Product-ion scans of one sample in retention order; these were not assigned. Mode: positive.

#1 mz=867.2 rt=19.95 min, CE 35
271.2	5
289.3	5
291.3	13
409.2	17
427.2	13
435.1	4
561.1	5
577.0	8
579.1	100
580.1	7
697.3	16
699.1	4
714.9	9
715.5	4

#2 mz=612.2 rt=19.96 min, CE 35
303.1	100
304.1	16
397.3	4
398.3	10
448.4	6
449.3	12
465.0	23
466.0	4

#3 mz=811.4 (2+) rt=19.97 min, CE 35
666.1	18
680.3	72
722.7	17
723.6	5
727.8	7
736.6	100
737.6	26
788.2	16
789.1	5
792.9	4
793.8	7
994.5	6
1065.6	7
1066.6	5
1164.5	17
1165.6	13
1166.7	6
1221.6	8
1222.7	5

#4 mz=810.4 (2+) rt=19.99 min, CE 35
666.1	17
680.1	64
681.1	13
722.4	7
723.1	11
727.8	5
736.6	100
737.6	21
787.9	11
788.5	9
789.2	4
792.9	4
793.6	6
994.5	4
1065.4	10
1066.5	5
1164.6	19
1165.6	12
1221.6	8
1222.7	5

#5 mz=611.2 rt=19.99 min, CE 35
195.2	10
236.2	8
303.1	100
365.2	9
368.2	10
397.3	84
398.3	19
436.2	12
448.3	80
449.3	22
465.0	23
577.3	18
578.3	8

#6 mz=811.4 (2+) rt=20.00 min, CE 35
666.1	15
680.1	54
681.1	15
722.7	16
723.5	6
727.7	6
736.6	100
737.6	18
788.0	12
788.7	8
793.5	10
994.5	5
1065.5	9
1066.6	4
1164.6	15
1165.6	11
1166.6	4
1221.6	6
1222.7	7

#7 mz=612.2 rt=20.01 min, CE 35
303.2	100
304.2	15
397.3	9
398.3	23
448.3	12
449.3	25
450.3	5
465.0	23
466.0	5
578.3	7

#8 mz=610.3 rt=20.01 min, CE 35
195.2	19
236.2	10
303.2	27
365.3	12
366.4	4
368.3	15
396.6	9
397.3	94
398.3	30
399.3	4
436.2	14
448.3	100
449.3	23
465.0	7
577.3	22
578.3	10

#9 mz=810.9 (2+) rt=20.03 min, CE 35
308.2	5
538.4	5
666.1	32
667.3	4
679.9	65
680.6	64
681.7	5
722.7	30
723.6	7
727.7	10
728.4	5
736.3	100
737.0	93
737.6	31
788.2	32
789.1	4
793.1	12
794.1	8
994.5	12
995.5	5
1065.5	22
1066.6	9
1164.6	32
1165.6	20
1166.7	9
1167.7	4
1221.6	13
1222.6	9

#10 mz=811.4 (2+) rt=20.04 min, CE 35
666.2	16
680.1	56
681.0	10
722.6	13
727.7	5
736.6	100
737.6	23
788.1	18
789.1	4
792.9	4
793.7	6
1065.5	10
1164.6	19
1165.6	12
1166.6	5
1221.6	9
1222.6	6

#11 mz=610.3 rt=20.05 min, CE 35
195.1	17
236.3	7
303.2	6
365.3	9
366.2	4
368.3	10
396.7	12
397.3	89
398.3	23
436.2	14
448.3	100
449.3	23
577.3	23
578.3	8

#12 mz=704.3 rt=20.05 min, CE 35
206.8	9
223.2	8
225.3	12
275.2	20
303.2	31
320.4	6
321.2	80
338.9	99
356.2	16
357.1	100
430.4	9
461.2	7
501.4	33
508.7	6
515.5	6
517.6	20
518.3	39
519.2	24
523.8	7
524.5	8
533.0	17
554.2	5
585.0	6
602.1	6
637.7	5
672.5	8
676.1	19
676.7	6

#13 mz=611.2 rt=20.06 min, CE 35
195.1	16
236.2	8
303.1	27
365.3	13
366.3	4
368.2	11
397.3	98
398.3	27
399.3	4
436.2	15
448.3	100
449.3	24
450.3	5
465.0	6
577.4	24
578.4	9
592.5	5

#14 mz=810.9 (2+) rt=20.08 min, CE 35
308.4	5
611.8	4
666.1	23
666.9	8
671.3	4
680.1	75
681.1	22
722.5	13
723.2	25
728.2	11
736.4	100
737.1	100
738.1	5
787.8	12
788.6	11
793.3	12
994.6	10
1065.5	11
1066.6	7
1164.6	25
1165.5	17
1166.8	7
1221.5	16
1222.6	8
1223.7	5

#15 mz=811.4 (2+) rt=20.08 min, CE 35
308.3	4
421.2	4
456.3	6
538.4	5
666.2	31
667.0	5
680.1	99
681.1	13
683.5	4
722.7	27
723.5	7
727.7	7
728.4	4
736.5	68
737.1	100
788.3	25
789.2	7
793.3	10
794.1	7
994.4	8
1065.5	14
1066.6	6
1164.6	34
1165.6	19
1166.5	8
1221.6	19
1222.6	6
1223.6	5

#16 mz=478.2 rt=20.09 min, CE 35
322.1	31
460.0	100

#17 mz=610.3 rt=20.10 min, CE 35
195.1	17
236.2	8
365.3	13
366.3	5
368.3	13
396.5	8
397.3	100
398.3	26
413.3	4
436.3	13
448.3	99
449.3	22
577.3	28
578.3	10
592.3	4

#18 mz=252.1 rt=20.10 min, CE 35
88.0	6
115.9	5
134.0	100
135.2	5
234.1	90
235.2	12

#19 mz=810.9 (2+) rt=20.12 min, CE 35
456.3	6
666.1	29
667.0	5
672.1	4
679.9	59
680.5	58
681.5	9
722.4	20
723.1	18
727.7	7
728.4	8
736.4	100
737.1	92
738.0	9
788.1	27
789.0	7
793.3	11
794.2	7
994.5	9
1065.6	15
1066.7	5
1164.6	32
1165.6	17
1166.7	9
1221.7	15
1222.7	9
1223.7	5

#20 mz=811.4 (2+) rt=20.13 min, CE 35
308.3	6
665.9	14
666.6	14
671.2	4
680.1	97
680.9	19
681.6	5
722.4	11
723.3	17
728.3	11
736.4	92
737.1	100
738.1	13
788.2	33
789.2	6
792.9	7
793.7	13
794.7	6
994.6	6
1065.5	14
1066.6	10
1164.6	27
1165.6	18
1166.7	6
1221.7	12
1222.7	8

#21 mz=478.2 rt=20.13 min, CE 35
322.2	51
460.0	100

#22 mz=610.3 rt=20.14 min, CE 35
195.1	16
236.3	7
365.2	14
366.2	5
368.2	13
396.6	10
397.3	88
398.3	24
399.4	4
436.2	15
448.3	100
449.3	23
577.4	27
578.3	7

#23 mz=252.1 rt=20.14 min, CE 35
88.1	5
116.1	4
134.0	99
207.1	6
234.1	100
235.2	13

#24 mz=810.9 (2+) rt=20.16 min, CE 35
308.2	5
666.2	31
667.0	8
671.5	4
680.1	100
681.1	20
722.3	13
723.1	15
728.1	7
736.4	98
737.1	87
738.1	6
788.1	22
789.1	12
792.8	6
793.7	19
994.4	7
1065.5	15
1066.6	7
1164.6	31
1165.6	22
1166.7	8
1221.6	14
1222.6	10
1223.6	4

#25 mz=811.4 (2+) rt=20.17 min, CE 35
439.2	5
665.9	12
666.6	17
679.8	54
680.6	59
681.6	9
722.6	26
723.6	6
727.6	8
736.4	100
737.1	98
738.2	13
780.3	5
788.2	32
789.0	7
793.3	17
994.5	10
1065.6	15
1066.6	6
1164.5	24
1165.6	21
1166.5	9
1221.6	15
1222.5	10

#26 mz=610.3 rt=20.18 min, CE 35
195.2	15
236.2	9
365.3	11
366.3	5
368.3	11
396.4	8
397.3	100
398.3	27
436.1	13
448.3	97
449.3	25
577.3	23
578.4	8
591.2	5
592.4	5

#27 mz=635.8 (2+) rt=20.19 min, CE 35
518.7	6
560.3	11
569.4	41
574.3	100
575.4	12
576.5	5
583.4	100
618.2	4
899.5	10
965.5	13
966.5	8
1034.5	27
1035.4	16
1052.4	30
1053.4	9
1054.5	5

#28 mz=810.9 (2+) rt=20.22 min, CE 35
665.9	12
666.6	11
680.1	64
681.0	9
722.7	18
727.7	5
736.6	100
737.6	23
788.2	22
789.0	5
793.2	6
794.1	5
994.5	5
1065.5	7
1066.6	5
1164.5	23
1165.6	10
1166.6	5
1221.7	9
1222.6	5

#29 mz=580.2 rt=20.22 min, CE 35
247.1	22
271.2	8
273.1	9
275.2	7
287.2	9
288.5	6
289.3	19
291.1	57
292.2	7
299.2	7
301.1	30
313.1	8
409.1	100
410.1	24
411.2	19
412.2	4
421.2	6
427.1	76
428.1	16
435.2	39
436.2	10
439.2	17
453.1	54
454.1	13
561.1	54
562.2	12

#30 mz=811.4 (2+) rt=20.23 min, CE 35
666.1	13
679.9	39
680.6	38
681.4	4
722.6	17
727.8	7
736.6	100
737.5	30
788.0	17
788.8	11
793.2	8
794.0	5
994.5	6
1065.6	10
1164.6	21
1165.6	10
1166.6	5
1221.6	6
1222.7	6

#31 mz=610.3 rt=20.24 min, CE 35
195.1	14
236.3	7
365.3	11
368.3	10
397.3	100
398.3	26
399.3	4
436.2	12
448.3	93
449.3	24
577.3	25
578.4	8
591.3	5

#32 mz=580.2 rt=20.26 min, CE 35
247.2	23
271.1	10
273.2	7
275.3	8
287.1	10
289.1	16
291.1	51
292.3	7
301.1	25
303.2	7
313.1	7
409.2	100
410.2	22
411.2	14
421.2	9
427.1	83
428.0	17
435.1	32
436.2	10
439.2	18
452.5	4
453.1	56
454.1	12
561.1	56
562.1	13

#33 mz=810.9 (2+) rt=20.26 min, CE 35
308.2	4
665.9	10
666.6	11
679.8	33
680.5	37
681.4	6
722.7	14
727.6	4
736.6	100
737.6	24
788.1	17
789.0	4
793.4	8
994.6	4
1065.5	7
1066.6	5
1164.6	17
1165.6	9
1221.7	7
1222.5	7

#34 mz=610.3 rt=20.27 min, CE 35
195.1	15
236.3	7
365.3	12
368.3	8
397.2	100
398.3	24
434.3	4
436.3	15
448.2	89
449.2	25
577.3	22
578.3	9
591.3	4
592.3	5

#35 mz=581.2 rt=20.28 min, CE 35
247.1	23
271.2	7
273.2	11
275.1	10
287.1	12
289.0	23
291.1	47
292.2	17
301.1	26
302.1	9
303.2	9
333.2	6
409.1	100
410.1	50
411.3	25
412.2	8
421.1	7
427.1	88
428.1	38
429.1	7
435.2	32
436.2	17
439.1	16
440.1	7
453.1	69
454.1	25
561.1	50
562.1	34

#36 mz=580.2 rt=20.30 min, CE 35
247.2	18
248.2	4
271.2	8
273.1	8
275.2	8
287.1	9
289.2	16
291.2	52
292.2	7
301.1	25
302.2	5
303.2	4
313.3	6
409.1	100
410.2	24
411.2	13
421.1	6
427.0	75
428.0	15
435.1	30
436.1	9
439.2	12
453.1	50
454.2	14
561.1	48
562.2	14

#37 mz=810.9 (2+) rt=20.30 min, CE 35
666.2	16
680.1	59
680.9	13
722.4	14
723.3	4
727.7	6
736.6	100
737.6	23
788.1	23
793.2	8
794.3	4
994.6	5
1065.5	5
1066.6	4
1164.5	21
1165.6	8
1221.6	8
1222.6	7

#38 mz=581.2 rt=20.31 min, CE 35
247.2	26
271.2	9
273.2	11
275.2	9
287.1	9
289.2	14
291.2	57
292.2	19
301.1	23
302.1	9
303.1	7
409.1	100
410.2	50
411.2	23
412.2	7
421.1	7
427.0	95
428.0	34
429.0	6
435.1	33
436.2	16
439.1	14
440.2	9
453.1	67
454.1	27
561.2	48
562.1	35
563.3	7

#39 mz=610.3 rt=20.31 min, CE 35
195.2	15
236.2	9
365.3	10
368.2	9
397.2	100
398.3	23
436.3	12
448.2	85
449.3	23
450.2	5
577.4	22
578.3	4

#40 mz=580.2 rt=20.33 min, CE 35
247.1	24
271.2	8
273.2	12
275.3	9
287.1	13
289.2	23
291.1	61
292.2	9
299.2	5
300.6	4
301.3	23
302.2	4
313.1	5
333.1	5
409.2	100
410.2	31
411.2	21
421.2	6
427.1	81
428.1	18
435.1	35
436.2	10
439.2	18
440.2	4
453.1	49
454.1	11
561.1	53
562.2	15

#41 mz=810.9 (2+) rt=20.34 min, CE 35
308.1	7
666.1	25
667.0	4
680.1	92
681.1	18
722.6	24
723.4	8
728.1	9
736.4	97
737.0	100
738.1	8
788.1	28
793.1	10
794.1	7
994.6	5
995.5	5
1065.6	14
1066.5	8
1164.6	29
1165.6	19
1166.7	6
1221.6	12
1222.7	5

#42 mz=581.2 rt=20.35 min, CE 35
247.2	22
271.1	10
273.1	10
275.3	7
287.1	8
289.2	16
290.3	7
291.2	56
292.2	15
301.0	26
302.1	7
303.2	8
313.1	6
333.2	6
409.1	100
410.2	38
411.2	20
421.1	8
427.1	93
428.1	31
429.1	6
435.2	42
436.3	13
439.1	13
453.1	68
454.1	22
561.1	42
562.1	31

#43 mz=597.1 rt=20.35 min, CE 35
175.1	7
181.1	4
207.2	100
287.1	12
288.2	15
579.1	9

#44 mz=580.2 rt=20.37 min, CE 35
247.1	18
259.2	4
271.2	13
273.2	8
275.2	7
287.1	11
289.1	14
291.2	52
292.1	7
301.1	26
313.1	6
409.2	100
410.1	26
411.2	16
421.1	9
427.0	76
428.1	15
435.1	33
436.1	9
439.1	11
453.1	46
454.2	11
561.1	49
562.2	16

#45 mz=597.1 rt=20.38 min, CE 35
175.1	5
181.1	7
207.2	100
287.2	7
288.2	5
373.1	5
398.9	9
579.0	6

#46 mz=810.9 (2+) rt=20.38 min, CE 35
308.3	5
439.3	4
666.2	29
667.0	8
680.1	93
681.0	23
722.7	28
723.7	5
727.6	11
736.4	95
737.1	100
738.1	7
788.2	31
789.1	8
793.2	18
994.5	6
1065.6	14
1066.6	6
1164.7	28
1165.7	22
1166.9	5
1221.6	18
1222.6	10
1223.7	4

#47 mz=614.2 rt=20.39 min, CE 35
175.1	4
197.0	5
207.2	100
373.1	5
397.1	4
398.2	5
579.1	7
594.3	6
595.5	9
596.5	40

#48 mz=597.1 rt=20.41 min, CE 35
175.1	6
181.2	6
207.1	100
288.1	4
578.9	8

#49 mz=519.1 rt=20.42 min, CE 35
271.1	100
272.2	13

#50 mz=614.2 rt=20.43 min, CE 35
207.1	100
372.9	5
397.4	6
399.4	8
578.9	6
594.2	6
595.3	6
596.5	45

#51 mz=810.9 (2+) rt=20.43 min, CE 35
666.1	14
680.1	53
681.1	12
722.7	15
727.6	5
736.6	100
737.5	18
788.2	11
789.0	5
793.3	5
994.6	5
1065.6	7
1066.5	5
1164.6	18
1165.6	10
1221.7	8
1222.7	6

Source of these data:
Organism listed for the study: Glycine max
Mass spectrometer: LTQ-FT (Thermo Fisher Scientific)
Run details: organism: Glycine max; tissue: green seed; cultivar: Tanbakuro
Title: Comparison of seed metabolites among soybean varieties
Accession: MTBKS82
